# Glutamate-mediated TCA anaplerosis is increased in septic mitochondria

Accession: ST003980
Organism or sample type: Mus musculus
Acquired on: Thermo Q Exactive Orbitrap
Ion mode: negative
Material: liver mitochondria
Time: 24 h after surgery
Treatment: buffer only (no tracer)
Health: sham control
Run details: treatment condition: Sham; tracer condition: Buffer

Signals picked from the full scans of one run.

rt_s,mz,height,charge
907,170.992,2.3e5,-
908,214.182,2.8e6,-
910,470.145,4.5e5,1
911,358.842,2.1e5,-
911,282.949,3.7e5,-
912,216.910,9.5e5,-
912,98.956,9.0e5,-
912,178.964,5.1e5,-
912,118.942,5.1e5,-
912,194.928,4.1e5,-
912,336.860,2.8e5,-
913,200.946,1.2e6,1
913,238.892,2.9e5,-
914,88.988,7.8e5,-
914,119.035,2.6e5,-
914,148.953,2.2e6,-
914,115.040,8.0e5,-
914,260.874,3.1e5,-
915,131.072,1.2e6,1
915,205.036,3.2e5,-
916,275.018,9.4e5,1
916,297.000,2.1e5,-
917,442.019,2.8e5,-
917,111.082,2.4e5,-
918,113.022,9.0e5,-
918,296.185,2.1e5,1
918,78.959,1.9e5,-
919,263.141,2.5e6,1
919,214.182,3.1e6,-
919,155.072,4.1e5,-
921,424.978,2.7e5,-
922,332.126,2.9e5,1
923,184.986,5.1e5,-
923,119.035,2.7e5,-
924,265.084,3.7e5,1
925,402.996,1.3e6,-
927,281.163,2.5e5,-
928,159.067,3.5e5,1
928,148.953,3.4e6,-
929,150.949,1.9e5,-
930,280.160,1.9e6,-
931,379.072,8.7e5,1
931,455.058,3.8e5,1
932,273.003,2.1e5,-
932,103.040,4.7e6,-
933,580.048,2.0e6,1
933,678.014,7.0e5,1
933,656.033,3.8e5,1
933,145.087,1.9e6,-
933,699.996,4.0e5,-
935,379.137,7.4e5,-
935,590.093,2.0e5,1
936,145.087,2.3e6,-
936,214.182,2.5e6,-
937,440.052,3.7e6,1
937,201.026,1.2e6,-
938,462.033,5.1e5,-
938,269.068,2.6e5,-
938,464.032,2.2e5,1
939,177.041,4.0e5,-
941,145.087,3.2e6,-
944,145.087,3.6e6,-
947,255.086,2.5e5,-
948,175.098,2.7e6,-
948,129.092,1.1e6,-
948,173.082,1.0e6,1
949,159.894,3.9e5,-
949,161.894,2.4e5,-
951,164.890,3.0e5,-
952,162.894,6.1e5,-
952,333.114,9.1e5,1
952,156.895,3.8e5,-
952,176.910,2.8e5,-
952,158.894,2.4e5,-
953,160.893,4.2e5,-
953,162.889,2.0e5,-
954,159.103,1.7e6,-
954,119.035,3.0e5,-
954,164.896,2.4e5,-
954,161.890,2.0e5,-
954,96.960,3.4e6,-
955,103.040,4.5e6,-
955,283.030,2.3e5,-
958,175.098,2.5e6,-
960,103.040,3.9e6,-
962,227.091,2.2e6,-
963,161.082,3.9e5,1
963,119.035,2.7e5,-
963,175.098,3.7e6,1
964,448.006,8.2e5,1
964,530.009,2.6e5,1
965,214.182,2.4e6,-
965,119.035,2.6e5,-
969,606.029,2.5e5,-
970,379.137,2.6e5,1
970,82.455,4.3e5,-
970,82.454,2.9e5,-
971,103.040,4.4e6,-
971,764.049,1.5e6,1
971,753.059,9.2e5,2
971,620.022,7.7e5,1
974,286.240,3.1e6,-
974,214.182,2.3e6,-
975,261.056,4.5e5,1
975,119.035,2.4e5,-
976,135.046,2.4e5,-
976,143.035,1.9e5,-
979,227.091,2.4e6,-
979,191.020,1.9e6,-
980,175.098,1.7e6,-
980,146.091,1.4e6,1
980,119.035,2.8e5,-
980,73.030,8.8e5,-
982,227.091,2.4e6,-
982,309.094,3.1e5,1
983,530.009,2.3e5,1
983,228.094,2.6e5,1
985,191.020,3.5e6,1
985,111.009,4.7e5,1
985,226.146,2.8e5,-
985,178.052,2.4e5,-
985,119.035,2.4e5,-
986,173.010,2.5e5,-
987,103.040,4.6e6,-
987,138.020,2.9e5,-
987,143.035,2.5e5,-
989,223.021,1.2e6,-
989,103.040,5.0e6,-
989,119.035,2.5e5,-
989,243.136,2.1e5,1
991,327.136,7.5e5,1
992,246.018,7.7e5,1
995,214.182,2.6e6,-
995,320.053,3.3e5,1
996,119.035,2.6e5,-
996,298.071,1.3e6,-
997,286.240,4.5e6,1
997,214.182,2.4e6,-
998,157.087,4.8e5,-
998,542.071,9.7e5,-
998,564.054,3.1e5,-
998,368.243,2.9e5,1
1000,664.119,2.6e5,1
1002,572.082,5.1e5,1
1003,145.087,2.9e6,-
1003,594.064,2.3e5,1
1005,159.103,2.4e6,-
1007,214.182,2.3e6,-
1010,103.040,4.3e6,-
1010,119.035,2.2e5,-
1011,159.103,2.7e6,-
1011,207.957,2.8e5,-
1013,129.056,4.7e5,-
1014,191.020,6.9e5,1
1015,103.040,4.5e6,-
1016,159.103,3.1e6,-
1017,87.045,4.9e6,-
1018,103.040,4.3e6,-
1020,159.103,3.3e6,-
1021,103.040,4.1e6,-
1022,103.040,4.0e6,-
1022,159.103,3.8e6,-
1023,121.030,2.1e6,1
1023,111.082,1.0e6,-
1025,145.087,2.1e6,-
1025,155.072,4.4e5,-
1025,237.075,2.1e5,1
1027,172.098,8.4e5,-
1027,127.077,3.3e5,-
1027,119.035,2.5e5,-
1032,87.045,4.9e6,-
1032,103.040,3.5e6,-
1033,103.040,4.0e6,-
1041,119.035,2.3e5,-
1045,103.040,4.3e6,-
1047,103.040,3.4e6,-
1049,243.172,3.5e6,1
1053,103.040,3.7e6,-
1053,404.188,2.3e5,-
1054,110.976,1.2e6,-
1054,173.082,6.2e5,-
1054,119.035,2.5e5,-
1055,440.165,2.5e5,1
1055,103.040,3.9e6,-
1057,103.040,3.8e6,-
1058,159.100,2.0e5,-
1063,288.183,2.5e5,1
1065,156.103,1.1e6,1
1068,323.110,9.5e5,-
1068,201.026,6.4e5,-
1068,285.133,3.1e5,-
1072,115.921,4.5e5,-
1072,119.035,2.2e5,-
1074,75.009,7.2e5,-
1075,116.929,4.1e5,-
1078,119.035,2.3e5,-
1078,103.040,3.0e6,-
1079,116.929,3.9e5,-
1080,105.038,6.3e5,-
1081,103.040,3.9e6,-
